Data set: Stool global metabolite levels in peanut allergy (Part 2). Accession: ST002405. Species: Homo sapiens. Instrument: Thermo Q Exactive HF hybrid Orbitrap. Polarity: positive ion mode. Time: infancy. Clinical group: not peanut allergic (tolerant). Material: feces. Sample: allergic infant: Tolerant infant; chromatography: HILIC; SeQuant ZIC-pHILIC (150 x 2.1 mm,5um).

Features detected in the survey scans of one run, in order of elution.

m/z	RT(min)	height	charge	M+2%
187.072	6.69	2.2e5	-	-
213.124	6.69	2.2e5	-	-
87.064	6.69	2.2e5	-	-
210.123	6.69	2.1e5	-	-
183.113	6.69	2.0e5	-	-
120.066	6.69	1.9e5	-	-
194.139	6.69	1.8e5	-	-
100.040	6.69	1.8e5	-	-
201.033	6.69	1.7e5	-	-
218.093	6.69	1.5e5	-	-
245.114	6.69	1.4e5	-	-
274.181	6.69	1.4e5	-	-
194.085	6.71	6.9e5	-	-
172.074	6.71	1.6e5	-	-
167.070	6.71	1.5e5	-	-
170.093	6.71	1.3e5	-	-
146.050	6.71	1.3e5	-	-
417.214	6.71	1.3e5	-	-
171.116	6.74	2.5e5	-	-
120.066	6.74	1.6e5	-	-
146.113	6.74	1.4e5	-	-
344.205	6.74	1.3e5	-	-
192.087	6.76	3.3e5	-	-
213.088	6.76	2.0e5	-	-
289.214	6.76	1.6e5	-	-
257.184	6.76	1.3e5	-	-
138.050	6.76	1.2e5	-	-
297.154	6.76	1.2e5	-	-
168.066	6.78	5.7e5	-	-
181.109	6.78	4.6e5	-	-
250.127	6.78	2.0e5	-	-
210.125	6.78	1.8e5	-	-
201.034	6.78	1.5e5	-	-
180.066	6.78	1.4e5	-	-
257.151	6.80	4.4e5	-	-
129.066	6.80	2.5e5	-	-
236.114	6.80	2.1e5	-	-
243.135	6.80	1.9e5	-	-
227.047	6.80	1.6e5	-	-
175.080	6.80	1.5e5	-	-
